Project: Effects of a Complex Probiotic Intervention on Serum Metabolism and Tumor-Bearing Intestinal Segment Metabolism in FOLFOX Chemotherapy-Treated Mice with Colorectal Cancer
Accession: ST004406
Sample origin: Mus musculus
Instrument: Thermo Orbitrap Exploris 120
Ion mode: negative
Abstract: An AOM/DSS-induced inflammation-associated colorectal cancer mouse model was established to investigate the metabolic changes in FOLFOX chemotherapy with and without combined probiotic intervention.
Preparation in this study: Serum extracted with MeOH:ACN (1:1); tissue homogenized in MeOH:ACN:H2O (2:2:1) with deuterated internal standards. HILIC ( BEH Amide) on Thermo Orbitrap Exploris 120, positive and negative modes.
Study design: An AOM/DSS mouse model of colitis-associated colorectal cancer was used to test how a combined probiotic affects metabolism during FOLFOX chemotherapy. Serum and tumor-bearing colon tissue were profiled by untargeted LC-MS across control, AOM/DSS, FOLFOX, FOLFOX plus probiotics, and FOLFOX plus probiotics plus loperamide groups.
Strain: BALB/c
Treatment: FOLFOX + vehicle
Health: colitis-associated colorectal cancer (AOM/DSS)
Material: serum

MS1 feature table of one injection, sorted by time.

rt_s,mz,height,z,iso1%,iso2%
166,296.097,1.0e5,-,-,-
166,219.047,1.0e5,-,-,-
166,339.091,8.5e4,-,-,-
166,437.996,5.2e4,-,-,-
166,354.101,5.1e4,-,-,-
166,133.050,4.8e4,-,-,-
166,280.007,4.3e4,-,-,-
166,238.092,4.2e4,-,-,-
167,139.025,1.9e6,1,5,-
167,310.149,9.6e5,1,14,-
167,130.050,8.3e5,-,-,-
167,85.029,6.8e5,-,-,-
167,96.020,3.8e5,-,-,-
167,232.118,3.7e5,-,-,-
167,229.143,2.1e5,-,-,-
167,205.051,1.8e5,-,-,-
167,298.068,1.7e5,-,-,-
167,88.040,1.6e5,-,-,-
167,156.052,1.5e5,-,-,-
167,264.034,1.4e5,-,-,-
167,159.040,1.0e5,-,-,-
167,313.168,7.7e4,-,-,-
167,112.015,7.7e4,-,-,-
167,127.025,7.4e4,-,-,-
167,192.028,7.0e4,-,-,-
167,204.055,5.6e4,-,-,-
167,90.009,4.9e4,-,-,-
167,519.998,4.6e4,-,-,-
167,368.018,4.4e4,-,-,-
167,111.031,4.1e4,-,-,-
167,462.128,3.9e4,-,-,-
167,165.040,3.9e4,-,-,-
168,269.086,1.9e6,1,10,3
168,344.133,1.0e6,1,14,-
168,278.087,8.3e5,-,-,-
168,243.097,5.0e5,1,11,-
168,314.063,4.9e5,1,13,42
168,95.013,4.7e5,1,8,-
168,309.092,3.2e5,-,-,-
168,117.019,3.1e5,-,-,-
168,299.005,2.5e5,-,-,-
168,179.045,2.2e5,-,-,-
168,130.998,2.1e5,-,-,-
168,281.086,2.0e5,-,-,-
168,283.066,1.9e5,-,-,-
168,473.237,1.8e5,-,-,-
168,208.027,1.8e5,-,-,-
168,283.096,1.7e5,-,-,-
168,253.055,1.6e5,-,-,-
168,285.069,1.5e5,-,-,-
168,99.008,1.5e5,-,-,-
168,463.091,1.5e5,-,-,-
168,225.060,1.3e5,-,-,-
168,381.007,1.2e5,-,-,-
168,150.048,1.1e5,-,-,-
168,196.061,1.0e5,-,-,-
168,241.080,9.4e4,-,-,-
168,321.065,9.2e4,-,-,-
168,220.995,9.2e4,-,-,-
168,151.006,9.0e4,-,-,-
168,174.992,8.7e4,-,-,-
168,265.067,8.4e4,-,-,-
168,362.094,8.1e4,-,-,-
168,385.114,7.5e4,-,-,-
168,321.079,6.8e4,-,-,-
168,293.048,6.8e4,-,-,-
168,383.144,6.7e4,-,-,-
168,396.981,6.6e4,-,-,-
168,161.008,5.7e4,-,-,-
168,282.081,5.6e4,-,-,-
168,437.289,5.6e4,-,-,-
168,282.100,5.0e4,-,-,-
168,238.992,4.9e4,-,-,-
168,449.106,4.5e4,-,-,-
168,260.979,4.4e4,-,-,-
168,155.020,4.3e4,-,-,-
168,435.295,3.7e4,-,-,-
168,157.993,3.1e4,-,-,-
168,546.170,9.2e5,-,-,-
168,324.092,7.9e5,-,-,-
168,359.118,6.5e5,1,15,-
168,82.029,3.7e5,-,-,-
168,105.037,3.7e5,-,-,-
168,129.030,3.3e5,-,-,-
168,87.020,3.1e5,-,-,-
168,267.082,2.8e5,-,-,-
168,283.028,2.7e5,-,-,-
168,193.034,2.7e5,-,-,-
168,311.060,2.4e5,-,-,-
168,115.003,1.7e5,-,-,-
168,225.112,1.3e5,-,-,-
168,268.066,1.3e5,-,-,-
168,285.099,1.2e5,-,-,-
168,325.160,1.2e5,-,-,-
168,243.134,1.0e5,-,-,-
168,163.049,8.3e4,-,-,-
168,337.053,8.1e4,-,-,-
168,300.038,8.0e4,-,-,-
168,72.993,7.8e4,-,-,-
168,349.123,7.6e4,-,-,-
